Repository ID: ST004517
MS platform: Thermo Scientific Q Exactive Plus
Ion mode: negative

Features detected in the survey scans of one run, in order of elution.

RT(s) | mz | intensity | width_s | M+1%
938 | 653.515 | 1.8e5 | 4 | 46
938 | 90.010 | 1.2e5 | 2 | -
939 | 100.934 | 6.1e5 | 26 | -
939 | 571.473 | 2.7e5 | 4 | 37
940 | 593.494 | 6.0e5 | 5 | 39
940 | 554.482 | 5.6e5 | 6 | 37
942 | 145.053 | 1.1e5 | 2 | -
942 | 90.010 | 9.9e4 | 2 | -
944 | 145.053 | 1.6e5 | 2 | 8
944 | 131.037 | 1.5e5 | 3 | -
944 | 83.026 | 1.1e5 | 3 | -
944 | 107.037 | 9.6e4 | 4 | -
945 | 124.002 | 2.2e5 | 5 | -
946 | 144.924 | 3.2e5 | 3 | -
946 | 637.520 | 1.1e5 | 6 | 44
947 | 124.002 | 2.0e5 | 6 | -
947 | 84.991 | 9.5e4 | 9 | -
947 | 90.010 | 1.8e5 | 3 | -
947 | 116.026 | 1.0e5 | 1 | -
951 | 90.010 | 2.5e5 | 2 | -
951 | 131.037 | 2.4e5 | 2 | -
951 | 145.053 | 2.2e5 | 2 | -
951 | 815.523 | 2.1e5 | 3 | 48
951 | 854.560 | 1.7e5 | 3 | 53
951 | 107.037 | 1.3e5 | 4 | -
951 | 116.026 | 1.3e5 | 2 | -
951 | 83.026 | 1.1e5 | 2 | -
951 | 130.042 | 1.1e5 | 2 | -
951 | 639.535 | 1.1e5 | 7 | 43
953 | 106.042 | 5.9e5 | 2 | -
954 | 169.026 | 4.8e5 | 23 | -
954 | 511.313 | 1.1e5 | 8 | 33
954 | 124.002 | 2.2e5 | 3 | -
955 | 106.042 | 5.9e5 | 2 | -
956 | 619.508 | 1.4e5 | 7 | 46
957 | 580.498 | 1.2e5 | 6 | -
958 | 90.010 | 3.5e5 | 1 | -
958 | 131.037 | 2.7e5 | 2 | 6
958 | 145.053 | 2.4e5 | 1 | 6
958 | 107.045 | 1.9e5 | 3 | -
958 | 107.037 | 1.6e5 | 1 | 4
958 | 529.645 | 1.6e5 | 6 | 13
958 | 116.026 | 1.6e5 | 1 | 5
958 | 130.042 | 1.4e5 | 3 | 8
958 | 83.025 | 9.8e4 | 3 | -
958 | 157.053 | 9.4e4 | 2 | 10
958 | 118.042 | 9.2e4 | 3 | -
960 | 124.002 | 2.3e5 | 7 | -
960 | 327.292 | 9.4e4 | 3 | -
961 | 84.991 | 9.9e4 | 10 | -
962 | 145.053 | 1.0e5 | 2 | -
962 | 880.577 | 2.0e5 | 2 | 57
962 | 90.010 | 1.1e5 | 2 | -
962 | 131.037 | 1.1e5 | 2 | -
963 | 841.564 | 2.6e5 | 3 | 58
964 | 383.191 | 1.4e5 | 4 | 26
964 | 283.266 | 1.1e5 | 3 | -
964 | 321.212 | 9.6e4 | 3 | 18
965 | 593.481 | 3.5e5 | 4 | 39
965 | 339.202 | 1.7e5 | 3 | 23
965 | 101.934 | 1.1e5 | 7 | 6
965 | 100.934 | 9.8e5 | 7 | -
965 | 144.924 | 8.1e5 | 7 | 1
965 | 573.455 | 3.8e5 | 4 | 43
965 | 116.921 | 1.8e5 | 7 | 8
965 | 525.328 | 1.7e5 | 4 | 31
965 | 231.933 | 1.6e5 | 5 | -
965 | 265.149 | 1.5e5 | 3 | 14
965 | 575.471 | 1.4e5 | 4 | 37
965 | 600.524 | 1.2e5 | 5 | 41
965 | 99.926 | 1.2e5 | 6 | -
966 | 591.393 | 4.5e5 | 3 | 37
966 | 169.026 | 4.1e5 | 5 | -
967 | 106.041 | 8.4e5 | 2 | -
967 | 183.935 | 1.8e5 | 8 | 2
968 | 145.053 | 1.7e5 | 2 | -
968 | 90.010 | 1.5e5 | 2 | -
968 | 107.037 | 1.2e5 | 2 | -
968 | 107.045 | 1.2e5 | 2 | -
970 | 639.535 | 1.0e5 | 6 | 44
972 | 84.991 | 1.2e5 | 3 | -
973 | 169.026 | 4.5e5 | 3 | -
973 | 144.924 | 3.1e5 | 3 | -
974 | 145.053 | 1.6e5 | 3 | -
974 | 131.037 | 1.3e5 | 3 | -
974 | 83.025 | 1.1e5 | 3 | -
974 | 107.037 | 1.0e5 | 3 | -
976 | 169.026 | 4.1e5 | 2 | -
976 | 115.921 | 6.3e5 | 7 | -
977 | 144.924 | 3.1e5 | 4 | -
977 | 100.934 | 4.0e5 | 5 | -
977 | 131.037 | 1.8e5 | 2 | -
977 | 619.424 | 9.6e4 | 4 | 36
978 | 169.026 | 4.2e5 | 2 | -
979 | 196.037 | 2.2e5 | 8 | 9
980 | 144.924 | 2.9e5 | 2 | -
980 | 169.026 | 4.1e5 | 2 | -
983 | 115.921 | 6.2e5 | 5 | -
983 | 169.026 | 4.5e5 | 3 | -
983 | 144.924 | 3.3e5 | 3 | -
